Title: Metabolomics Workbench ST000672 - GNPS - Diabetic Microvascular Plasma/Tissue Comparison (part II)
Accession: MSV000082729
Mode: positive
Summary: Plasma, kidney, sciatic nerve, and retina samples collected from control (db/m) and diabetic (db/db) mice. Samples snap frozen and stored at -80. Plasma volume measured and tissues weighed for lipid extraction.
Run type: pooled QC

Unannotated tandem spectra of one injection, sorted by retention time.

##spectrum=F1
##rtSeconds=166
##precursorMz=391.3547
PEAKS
149.023|999
167.033|102
279.161|77
391.357|43
END

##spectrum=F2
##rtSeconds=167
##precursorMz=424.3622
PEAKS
89.059|74
133.089|116
169.027|118
239.148|665
325.279|170
389.345|82
407.258|93
407.304|90
407.341|344
424.357|999
END

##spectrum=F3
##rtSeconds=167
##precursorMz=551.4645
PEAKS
184.073|301
185.074|90
417.363|91
491.343|74
497.417|61
497.443|135
515.448|270
533.383|176
533.457|999
551.466|775
END

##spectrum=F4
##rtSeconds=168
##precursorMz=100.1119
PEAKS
55.058|999
83.088|762
100.114|792
END

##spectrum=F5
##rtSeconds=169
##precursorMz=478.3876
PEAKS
88.085|48
88.113|999
100.113|48
443.356|54
460.180|55
478.393|816
END

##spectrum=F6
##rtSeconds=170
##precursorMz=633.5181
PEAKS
59.063|118
335.198|9
353.198|45
355.222|20
615.432|14
615.458|8
615.500|17
633.515|999
END

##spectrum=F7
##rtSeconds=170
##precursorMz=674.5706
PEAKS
100.113|152
184.072|129
279.226|13
539.452|15
557.474|33
575.460|70
614.414|76
636.481|13
657.469|21
674.568|999
END

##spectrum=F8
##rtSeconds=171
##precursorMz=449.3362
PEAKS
59.064|999
88.112|163
197.075|195
413.339|212
413.351|71
431.354|181
431.384|434
431.427|72
END

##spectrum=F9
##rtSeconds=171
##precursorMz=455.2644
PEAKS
321.207|999
321.237|59
335.205|40
335.225|210
392.352|44
395.245|325
455.262|622
END

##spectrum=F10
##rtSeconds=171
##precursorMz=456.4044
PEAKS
100.114|593
321.206|538
322.212|961
336.231|659
393.359|324
393.375|259
396.251|433
403.360|387
421.365|999
439.314|593
END

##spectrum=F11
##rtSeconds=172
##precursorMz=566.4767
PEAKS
251.202|274
425.326|128
461.362|128
477.414|116
495.422|349
506.281|147
508.369|139
513.432|273
531.438|999
549.449|630
END

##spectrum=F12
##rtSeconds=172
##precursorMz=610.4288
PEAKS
151.074|311
175.075|44
417.370|814
441.373|56
482.377|126
557.384|243
575.463|70
593.394|48
593.477|65
610.430|999
END

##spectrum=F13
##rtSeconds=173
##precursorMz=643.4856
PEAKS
175.157|52
281.249|171
282.257|131
318.269|66
522.365|45
523.375|68
580.509|54
583.370|213
626.527|37
643.484|999
END

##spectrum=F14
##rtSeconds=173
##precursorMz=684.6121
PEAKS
88.076|34
88.113|226
102.125|10
295.231|25
569.391|29
621.463|30
623.192|24
624.503|12
667.415|13
684.611|999
END

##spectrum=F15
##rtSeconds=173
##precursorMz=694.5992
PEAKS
100.113|107
184.075|24
355.210|26
413.265|38
579.534|343
595.466|65
619.491|46
634.444|79
635.453|29
694.596|999
END

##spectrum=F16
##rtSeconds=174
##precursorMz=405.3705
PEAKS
81.070|31
149.027|39
163.145|21
223.168|32
241.028|37
293.251|28
293.276|37
387.280|32
387.380|32
405.370|999
END

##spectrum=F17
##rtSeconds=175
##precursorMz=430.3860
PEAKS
88.112|37
311.293|858
430.387|999
END

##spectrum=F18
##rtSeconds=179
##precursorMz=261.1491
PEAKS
98.977|999
99.979|337
140.000|350
141.004|164
141.042|83
158.994|177
159.031|221
160.000|133
160.031|109
201.064|199
END

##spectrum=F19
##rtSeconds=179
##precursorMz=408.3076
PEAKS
81.020|124
149.024|787
206.154|122
221.175|639
250.177|907
266.176|350
362.302|248
391.277|349
406.293|294
408.306|999
END

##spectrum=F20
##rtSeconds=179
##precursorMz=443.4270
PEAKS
309.213|102
323.225|999
383.245|180
383.278|41
407.390|91
425.375|48
425.401|48
END

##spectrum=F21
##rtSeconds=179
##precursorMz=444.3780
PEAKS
59.064|357
310.215|44
315.178|44
323.226|78
324.228|172
363.364|38
381.374|108
409.366|83
427.310|44
444.377|999
END

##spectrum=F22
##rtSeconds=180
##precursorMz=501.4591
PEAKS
59.064|222
323.227|999
340.215|143
381.189|269
383.278|135
399.279|103
441.206|145
441.288|453
443.266|252
501.459|819
END

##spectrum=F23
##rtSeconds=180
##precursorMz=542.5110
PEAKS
100.114|397
461.433|521
471.416|404
479.446|370
489.417|420
489.438|622
507.429|557
507.453|437
525.443|999
542.516|649
END

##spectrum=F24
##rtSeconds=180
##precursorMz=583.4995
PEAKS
59.064|338
297.121|999
463.304|463
465.238|337
483.392|787
496.336|261
523.334|268
523.360|536
525.374|828
565.469|914
END

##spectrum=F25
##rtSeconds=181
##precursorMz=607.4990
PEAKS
59.063|51
165.091|65
291.195|64
323.225|214
431.386|190
487.307|43
547.233|88
572.465|61
590.462|71
607.492|999
END

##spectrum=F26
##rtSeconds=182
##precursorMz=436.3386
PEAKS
149.025|634
307.264|276
365.327|150
373.355|101
391.293|519
391.345|104
401.342|999
418.380|107
419.320|322
419.347|603
END

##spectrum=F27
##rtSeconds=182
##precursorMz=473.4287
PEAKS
88.079|77
88.113|999
413.281|245
413.346|70
420.380|124
428.318|89
471.863|75
473.434|828
END

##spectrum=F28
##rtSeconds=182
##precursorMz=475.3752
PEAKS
88.114|17
251.047|21
295.204|20
307.108|18
355.205|24
363.176|49
392.258|21
419.241|40
439.336|49
475.375|999
END

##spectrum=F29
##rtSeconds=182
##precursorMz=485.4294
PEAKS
83.088|54
100.112|499
307.252|31
323.225|148
324.230|184
384.244|79
412.272|36
425.271|33
450.368|45
485.431|999
END

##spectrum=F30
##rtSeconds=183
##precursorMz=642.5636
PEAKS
263.238|70
281.250|181
299.256|64
317.262|79
361.231|92
362.229|73
579.501|101
607.525|105
625.525|91
642.563|999
END

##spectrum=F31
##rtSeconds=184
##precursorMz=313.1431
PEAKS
91.054|738
149.021|999
205.084|319
296.189|69
313.144|367
END

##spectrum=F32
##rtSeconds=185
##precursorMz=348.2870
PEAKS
88.115|90
98.985|216
174.992|124
176.983|94
252.997|190
254.996|123
330.996|380
331.008|101
331.241|131
348.290|999
END

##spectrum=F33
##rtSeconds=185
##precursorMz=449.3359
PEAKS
59.063|399
104.994|171
307.260|139
328.219|77
329.246|77
367.281|999
389.256|852
405.262|116
431.350|154
431.388|242
END

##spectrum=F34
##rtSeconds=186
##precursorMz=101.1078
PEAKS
54.051|20
55.057|128
56.061|153
59.065|376
83.087|33
84.091|157
101.110|999
END

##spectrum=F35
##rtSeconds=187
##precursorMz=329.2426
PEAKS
80.977|10
98.985|119
174.992|60
176.989|25
250.996|22
252.997|30
270.134|8
311.231|9
312.151|11
329.243|999
END

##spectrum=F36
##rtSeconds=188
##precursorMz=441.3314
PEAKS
323.225|999
381.259|62
381.275|60
383.243|81
406.379|339
423.380|42
441.336|699
END

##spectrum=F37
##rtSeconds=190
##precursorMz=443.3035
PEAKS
309.210|253
323.226|999
383.252|193
END

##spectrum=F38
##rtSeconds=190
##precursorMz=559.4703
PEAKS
145.101|11
265.215|19
319.269|16
461.365|14
500.319|113
523.389|15
523.430|12
523.448|37
541.459|102
559.470|999
END

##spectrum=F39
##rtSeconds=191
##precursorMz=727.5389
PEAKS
309.210|166
323.225|161
383.249|68
443.264|194
607.497|191
667.517|999
727.540|79
END

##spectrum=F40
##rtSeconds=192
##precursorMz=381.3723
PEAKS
69.079|43
149.132|49
311.298|41
321.212|83
323.226|999
345.347|64
363.357|148
381.370|294
END

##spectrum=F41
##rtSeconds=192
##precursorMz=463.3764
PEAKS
151.003|32
307.254|19
342.015|98
403.196|28
403.244|42
405.231|82
417.378|22
445.349|37
445.362|59
463.375|999
END

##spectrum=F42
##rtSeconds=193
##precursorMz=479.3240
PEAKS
59.063|225
88.114|270
89.118|87
309.200|88
383.244|31
433.404|49
443.251|33
443.369|44
461.402|34
479.324|999
END

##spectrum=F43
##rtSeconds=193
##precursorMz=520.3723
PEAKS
100.112|662
125.000|132
184.071|815
363.177|179
407.359|95
467.388|331
478.204|103
485.400|463
502.336|205
503.411|999
END

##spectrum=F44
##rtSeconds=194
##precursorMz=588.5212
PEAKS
175.146|92
245.226|245
263.238|322
281.244|978
299.257|266
451.418|81
535.458|95
553.396|104
553.474|252
571.494|999
END

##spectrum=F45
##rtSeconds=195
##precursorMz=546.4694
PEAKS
296.228|89
341.302|137
391.396|275
409.401|548
437.398|272
487.279|999
511.399|194
511.429|270
529.374|106
529.439|601
END

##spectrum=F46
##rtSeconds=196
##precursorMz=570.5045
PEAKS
363.362|153
481.451|43
489.466|534
499.450|596
517.459|999
535.471|735
553.483|532
570.503|454
END

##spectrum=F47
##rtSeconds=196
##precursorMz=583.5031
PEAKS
59.062|333
297.121|360
463.339|275
483.403|247
496.342|541
523.278|485
547.502|999
548.482|628
565.478|786
566.449|312
END

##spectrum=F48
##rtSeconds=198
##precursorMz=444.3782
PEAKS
59.062|403
315.181|55
324.233|101
345.346|23
363.357|56
384.254|37
399.246|25
409.373|28
427.307|81
444.379|999
END

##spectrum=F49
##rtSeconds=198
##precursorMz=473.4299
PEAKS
88.113|999
413.263|570
415.275|88
420.392|44
473.430|877
END

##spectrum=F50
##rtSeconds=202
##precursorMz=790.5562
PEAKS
184.073|138
730.382|9
754.623|13
772.547|189
790.555|999
END

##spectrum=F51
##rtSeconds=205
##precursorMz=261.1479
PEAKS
98.977|999
99.980|498
140.005|340
141.002|340
141.042|294
158.990|294
159.026|255
159.038|255
159.998|228
160.035|366
END

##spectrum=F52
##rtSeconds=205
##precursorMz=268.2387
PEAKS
84.082|254
126.095|287
143.155|748
152.106|398
167.154|273
209.162|320
226.155|126
250.182|133
251.190|320
268.235|999
END

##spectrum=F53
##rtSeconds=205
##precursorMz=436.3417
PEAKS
113.135|32
149.022|602
167.035|127
261.147|78
279.159|101
391.282|614
436.340|999
END

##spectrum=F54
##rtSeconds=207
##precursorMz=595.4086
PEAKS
279.230|147
280.240|75
317.176|63
406.377|80
524.455|127
542.465|182
559.471|66
560.473|999
577.477|127
578.484|735
END

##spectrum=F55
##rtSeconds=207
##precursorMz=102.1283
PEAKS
60.047|561
60.084|340
102.128|999
END

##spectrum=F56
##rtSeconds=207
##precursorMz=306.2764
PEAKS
88.112|999
180.038|45
219.169|296
264.130|81
264.176|244
271.190|220
289.161|170
289.230|170
306.279|738
END

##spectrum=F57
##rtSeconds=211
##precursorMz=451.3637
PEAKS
59.063|999
60.061|165
60.084|167
296.917|142
392.296|163
398.359|164
416.351|476
416.382|140
433.352|271
434.373|458
END

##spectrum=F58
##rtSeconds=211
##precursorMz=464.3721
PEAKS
74.098|404
88.114|47
165.090|840
341.015|46
429.081|70
429.370|663
464.373|999
END

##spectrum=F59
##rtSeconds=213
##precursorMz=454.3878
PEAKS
279.229|50
301.140|44
401.342|140
413.266|999
419.353|166
437.359|120
454.388|86
END

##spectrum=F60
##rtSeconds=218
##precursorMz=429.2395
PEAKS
137.090|16
165.092|162
394.357|27
412.380|45
429.238|999
END
